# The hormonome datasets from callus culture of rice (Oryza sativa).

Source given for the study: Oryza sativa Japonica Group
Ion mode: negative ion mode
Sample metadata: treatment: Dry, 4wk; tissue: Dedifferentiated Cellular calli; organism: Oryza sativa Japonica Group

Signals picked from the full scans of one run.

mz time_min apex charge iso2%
179.035 11.37 7.1e5 - -
263.112 11.53 1.2e5 - -
269.087 11.56 1.8e4 - -
269.115 11.61 9.8e3 - -
263.069 11.65 1.0e4 - -
269.005 11.65 1.3e3 - -
269.159 11.67 2.2e3 - -
269.078 11.68 1.5e3 - -
263.056 11.74 5.7e3 - -
269.249 11.75 1.4e3 - -
263.035 11.76 1.3e3 - -
263.140 11.78 8.5e3 - -
263.150 11.81 2.3e5 - -
269.060 11.81 1.3e3 - -
269.150 11.92 1.3e4 - -
263.165 12.00 1.0e3 - -
269.140 12.01 1.1e6 - -
269.124 12.05 1.3e4 - -
269.167 12.06 3.7e3 - -
269.067 12.07 2.1e4 - -
269.151 12.10 6.4e3 - -
269.094 12.11 9.1e3 - -
269.167 12.11 1.9e3 - -
269.079 12.12 4.4e3 - -
263.129 12.12 1.9e5 - -
269.060 12.14 1.2e3 - -
263.093 12.15 1.8e4 - -
263.077 12.16 2.1e4 - -
269.103 12.17 1.9e5 - -
263.041 12.20 2.1e3 - -
269.061 12.20 1.1e3 - -
269.088 12.21 4.3e3 - -
263.035 12.24 1.1e3 - -
269.155 12.26 1.4e3 - -
263.150 12.31 8.8e6 - -
263.131 12.35 2.0e4 - -
269.093 12.39 3.7e4 - -
269.159 12.41 8.4e3 - -
269.045 12.44 3.4e3 - -
263.085 12.47 1.3e3 - -
269.151 12.47 1.3e5 - -
262.976 12.48 1.8e3 - -
263.042 12.51 5.2e3 - -
269.087 12.58 2.9e4 - -
263.092 12.58 2.6e4 - -
269.069 12.61 4.7e3 - -
263.050 12.64 1.2e3 - -
269.155 12.64 2.0e3 - -
263.069 12.66 6.6e4 - -
263.057 12.70 5.2e3 - -
269.049 12.79 8.6e2 - -
263.150 12.79 2.1e5 - -
263.096 12.86 3.9e4 - -
263.129 12.87 2.3e4 - -
263.140 12.89 6.2e3 - -
263.177 12.91 2.2e3 - -
269.176 12.91 5.3e4 - -
269.060 12.92 3.2e4 - -
263.077 12.94 2.0e4 - -
269.159 12.94 4.6e3 - -
263.150 12.98 2.0e5 - -
269.140 13.00 8.7e5 - -
263.087 13.03 3.5e3 - -
269.166 13.06 5.0e5 - -
262.976 13.08 9.4e2 - -
263.177 13.09 1.7e3 - -
269.176 13.09 6.9e4 - -
263.129 13.12 8.6e4 - -
269.039 13.12 4.0e3 - -
269.029 13.13 1.2e4 - -
263.086 13.14 1.5e3 - -
269.249 13.15 1.3e3 - -
263.041 13.15 2.2e3 - -
263.025 13.15 1.8e3 - -
269.151 13.18 7.2e3 - -
269.155 13.20 3.0e3 - -
269.006 13.21 1.3e3 - -
269.151 13.26 6.0e3 - -
263.165 13.26 1.1e3 - -
268.999 13.26 3.7e4 - -
269.151 13.29 5.6e3 - -
263.105 13.31 1.1e4 - -
269.123 13.35 1.1e5 - -
269.158 13.37 5.1e3 - -
263.069 13.40 8.6e3 - -
269.249 13.40 1.1e3 - -
263.085 13.41 3.8e3 - -
263.077 13.42 2.5e4 - -
263.165 13.45 1.1e3 - -
269.151 13.45 3.1e3 - -
269.167 13.46 3.6e3 - -
269.097 13.47 2.1e3 - -
263.041 13.48 2.5e3 - -
268.999 13.53 1.4e4 - -
269.080 13.53 2.6e3 - -
269.167 13.53 2.2e3 - -
263.113 13.54 6.5e3 - -
269.151 13.55 9.0e3 - -
263.186 13.60 1.4e3 - -
269.176 13.64 5.6e4 - -
263.177 13.66 1.6e4 - -
263.069 13.67 1.6e4 - -
263.041 13.67 2.3e3 - -
269.122 13.68 6.8e4 - -
262.988 13.69 7.6e3 - -
269.159 13.72 5.8e3 - -
269.103 13.74 2.7e6 - -
263.096 13.76 8.4e4 - -
269.067 13.78 3.1e3 - -
269.212 13.79 7.5e3 - -
263.165 13.80 2.0e3 - -
263.140 13.82 4.7e3 - -
263.187 13.83 1.9e3 - -
269.083 13.85 1.4e4 - -
263.165 13.85 1.3e3 - -
269.151 13.90 3.5e3 - -
263.041 13.91 1.9e3 - -
269.155 13.92 1.8e3 - -
269.050 13.92 1.1e3 - -
269.159 13.94 3.1e3 - -
263.096 13.95 4.5e4 - -
269.060 13.96 2.0e3 - -
263.150 13.96 1.7e5 - -
268.999 14.04 5.5e3 - -
269.127 14.11 2.0e3 - -
269.084 14.11 1.8e3 - -
263.177 14.12 3.1e3 - -
269.155 14.12 1.7e3 - -
269.050 14.13 1.4e3 - -
269.249 14.13 1.2e3 - -
263.087 14.14 3.8e3 - -
269.151 14.15 5.2e3 - -
269.151 14.18 5.6e3 - -
269.159 14.20 3.0e3 - -
263.041 14.22 2.7e3 - -
269.103 14.23 2.5e6 - -
263.056 14.24 2.5e3 - -
269.176 14.26 1.7e5 - -
263.165 14.32 1.3e3 - -
263.069 14.34 2.0e3 - -
269.212 14.36 5.9e3 - -
269.151 14.36 2.1e3 - -
269.166 14.37 1.3e3 - -
268.999 14.38 1.7e3 - -
263.006 14.41 1.6e4 - -
269.128 14.44 1.8e3 - -
269.067 14.45 2.4e3 - -
269.044 14.47 1.1e3 - -
263.187 14.48 1.3e3 - -
269.060 14.48 1.9e3 - -
269.159 14.49 3.2e3 - -
263.165 14.49 1.0e3 - -
209.155 14.52 2.0e3 - -
209.072 14.52 1.1e3 - -
214.003 14.54 1.2e3 - -
214.117 14.60 6.4e5 - -
214.063 14.63 1.7e3 - -
209.094 14.64 1.1e4 - -
214.145 14.68 1.6e6 - -
208.985 14.71 1.9e3 - -
214.181 14.72 2.2e3 - -
214.073 14.73 1.5e3 - -
214.051 14.81 8.9e2 - -
209.057 14.81 1.7e3 - -
209.067 14.83 1.1e4 - -
214.088 14.86 1.6e3 - -
209.102 14.88 1.3e4 - -
214.109 14.91 3.2e4 - -
214.072 14.93 1.7e3 - -
208.940 14.95 1.2e3 - -
209.014 14.99 8.3e2 - -
209.082 15.07 2.4e4 - -
214.117 15.13 2.1e5 - -
214.149 15.16 1.0e6 - -
214.088 15.19 1.1e3 - -
209.119 15.21 5.4e4 - -
209.094 15.23 8.2e3 - -
214.072 15.26 1.7e3 - -
209.129 15.27 2.6e3 - -
209.014 15.29 1.1e3 - -
214.146 15.30 8.2e4 - -
208.940 15.31 1.5e3 - -
208.985 15.35 2.0e3 - -
214.091 15.43 4.2e3 - -
214.081 15.43 1.4e3 - -
209.155 15.48 2.6e3 - -
208.985 15.49 1.7e3 - -
214.036 15.56 9.9e2 - -
214.063 15.60 1.8e3 - -
208.940 15.68 1.6e3 - -
214.117 15.71 5.0e4 - -
208.940 15.76 1.8e3 - -
209.005 15.78 5.5e3 - -
214.003 15.80 1.6e3 - -
214.080 15.85 1.2e3 - -
208.940 15.91 9.9e2 - -
214.063 15.91 1.7e3 - -
214.036 15.94 8.4e2 - -
209.020 15.99 7.6e2 - -
214.003 15.99 1.6e3 - -
214.072 15.99 1.4e3 - -
209.082 16.11 2.6e5 - -
209.101 16.11 1.8e5 - -
214.109 16.14 5.8e3 - -
214.003 16.15 1.6e3 - -
214.063 16.15 1.4e3 - -
214.081 16.17 1.3e3 - -
208.985 16.21 1.5e3 - -
209.021 16.23 6.7e2 - -
214.072 16.25 1.6e3 - -
214.153 16.27 2.2e3 - -
214.036 16.30 1.4e3 - -
214.063 16.33 1.5e3 - -
208.940 16.33 1.6e3 - -
214.153 16.41 1.8e3 - -
209.020 16.43 7.9e2 - -
214.145 16.45 1.5e5 - -
214.072 16.56 1.4e3 - -
209.021 16.59 1.3e3 - -
209.013 16.59 9.9e2 - -
209.014 16.65 9.9e2 - -
214.072 16.65 1.1e3 - -
208.985 16.66 2.1e3 - -
214.081 16.67 1.0e3 - -
214.088 16.69 9.2e2 - -
209.046 16.69 7.6e3 - -
214.003 16.72 1.7e3 - -
214.063 16.72 1.7e3 - -
214.153 16.73 4.5e3 - -
209.009 16.74 4.2e3 - -
214.036 16.75 1.2e3 - -
209.057 16.77 2.1e3 - -
214.063 16.82 1.5e3 - -
209.021 16.83 1.3e3 - -
208.985 16.85 1.7e3 - -
208.940 16.87 2.0e3 - -
209.155 16.89 1.9e4 - -
214.036 16.90 9.9e2 - -
214.003 16.98 1.3e3 - -
333.183 17.02 1.2e4 - -
333.100 17.04 2.3e3 - -
331.192 17.05 4.5e3 - -
333.111 17.06 4.7e3 - -
333.219 17.07 3.0e3 - -
331.168 17.07 6.5e3 - -
331.157 17.09 8.9e3 - -
333.147 17.11 7.8e3 - -
333.120 17.11 4.0e3 - -
331.083 17.13 1.4e3 - -
333.083 17.22 2.2e3 - -
331.120 17.23 1.1e4 - -
333.256 17.24 8.7e3 - -
331.249 17.25 3.3e5 - -
333.100 17.28 2.8e3 - -
333.084 17.28 1.6e3 - -
333.229 17.31 6.5e3 - -
333.207 17.34 3.0e4 - -
331.000 17.35 1.5e4 - -
331.120 17.36 7.9e3 - -
331.167 17.36 5.8e3 - -
333.084 17.37 1.4e3 - -
333.156 17.44 1.6e4 - -
333.031 17.44 5.1e3 - -
333.120 17.44 4.2e3 - -
331.214 17.44 5.3e5 - -
333.219 17.45 1.2e4 - -
333.245 17.47 5.5e4 - -
331.240 17.48 7.8e6 - -
331.261 17.50 5.2e4 - -
331.256 17.52 3.0e4 - -
333.192 17.54 4.8e5 - -
331.104 17.56 9.7e3 - -
333.100 17.58 2.6e3 - -
331.159 17.59 1.7e4 - -
331.122 17.60 5.6e3 - -
331.193 17.60 4.3e3 - -
331.266 17.62 5.7e3 - -
333.077 17.63 6.4e3 - -
333.219 17.64 2.6e3 - -
331.223 17.67 1.7e4 - -
331.167 17.70 8.2e3 - -
331.132 17.71 4.7e3 - -
333.120 17.71 3.9e3 - -
333.229 17.74 4.5e3 - -
333.182 17.79 5.1e3 - -
331.256 17.83 1.4e4 - -
331.177 17.85 1.7e5 - -
331.132 17.88 4.6e3 - -
331.084 17.91 1.2e3 - -
331.121 17.93 5.2e3 - -
331.204 17.94 8.2e3 - -
333.168 17.98 1.5e6 - -
331.062 18.00 4.2e3 - -
331.132 18.06 1.8e3 - -
333.229 18.07 3.3e3 - -
333.284 18.10 2.3e3 - -
333.218 18.11 1.0e4 - -
333.111 18.11 2.9e3 - -
331.213 18.11 3.8e5 - -
333.184 18.12 3.6e3 - -
331.249 18.17 2.8e5 - -
333.208 18.17 2.3e5 - -
333.192 18.19 7.9e4 - -
331.120 18.21 5.5e3 - -
333.183 18.25 5.0e3 - -
333.100 18.26 2.0e3 - -
333.075 18.27 1.7e3 - -
331.122 18.29 7.6e3 - -
333.111 18.29 2.0e3 - -
333.157 18.31 1.0e4 - -
331.156 18.33 1.4e4 - -
331.204 18.33 1.0e4 - -
333.101 18.34 1.5e3 - -
333.120 18.36 3.8e3 - -
333.111 18.37 2.2e3 - -
331.132 18.38 3.8e3 - -
333.228 18.41 5.0e3 - -
331.191 18.47 5.0e3 - -
331.168 18.47 4.7e3 - -
333.111 18.47 2.0e3 - -
333.255 18.48 1.3e3 - -
322.130 18.53 9.1e4 - -
328.120 18.53 3.0e3 - -
328.248 18.54 1.9e3 - -
322.102 18.60 1.6e3 - -
328.177 18.61 8.6e3 - -
322.187 18.66 1.4e3 - -
328.167 18.68 1.5e3 - -
322.138 18.68 1.9e3 - -
322.211 18.69 1.5e3 - -
322.239 18.70 1.8e3 - -
322.211 18.76 1.5e3 - -
322.094 18.79 1.6e3 - -
328.140 18.80 5.9e3 - -
328.215 18.82 2.1e4 - -
322.188 18.91 3.8e3 - -
322.115 18.92 2.3e3 - -
322.151 18.94 1.8e3 - -
322.094 18.95 1.5e3 - -
328.157 18.97 3.0e3 - -
322.203 19.01 6.8e4 - -
328.149 19.05 4.0e3 - -
322.187 19.05 1.6e3 - -
322.130 19.11 5.5e4 - -
322.166 19.13 2.1e4 - -
322.114 19.17 2.5e3 - -
322.151 19.18 3.5e3 - -
328.222 19.23 1.2e6 - -
322.188 19.26 1.7e3 - -
322.139 19.27 1.4e3 - -
328.149 19.32 2.6e3 - -
322.175 19.33 2.9e4 - -
322.094 19.36 2.2e3 - -
328.248 19.40 1.5e3 - -
328.122 19.45 4.0e3 - -
322.130 19.46 3.2e4 - -
328.223 19.54 4.8e6 - -
322.203 19.54 1.3e6 - -
322.094 19.60 1.9e3 - -
328.122 19.63 6.0e3 - -
328.177 19.68 1.3e4 - -
322.109 19.69 9.5e3 - -
328.202 19.70 1.0e4 - -
328.249 19.79 3.1e3 - -
322.138 19.86 1.3e3 - -
328.249 19.87 2.6e3 - -
328.104 19.89 1.3e3 - -
322.187 19.94 2.4e3 - -
322.211 19.95 3.9e3 - -
328.104 19.96 1.6e3 - -
322.151 19.97 1.5e3 - -
322.094 19.98 1.9e3 - -
322.187 20.00 2.6e3 - -
328.157 20.01 1.4e3 - -
328.149 20.02 4.3e3 - -
322.137 20.04 1.3e4 - -
322.151 20.08 1.5e3 - -
322.115 20.16 1.5e3 - -
328.141 20.17 8.4e3 - -
328.157 20.17 2.1e3 - -
322.187 20.19 4.6e3 - -
322.151 20.21 1.4e3 - -
322.094 20.24 1.6e3 - -
328.248 20.26 1.3e3 - -
328.112 20.28 1.7e3 - -
322.094 20.38 1.9e3 - -
328.121 20.47 2.2e3 - -
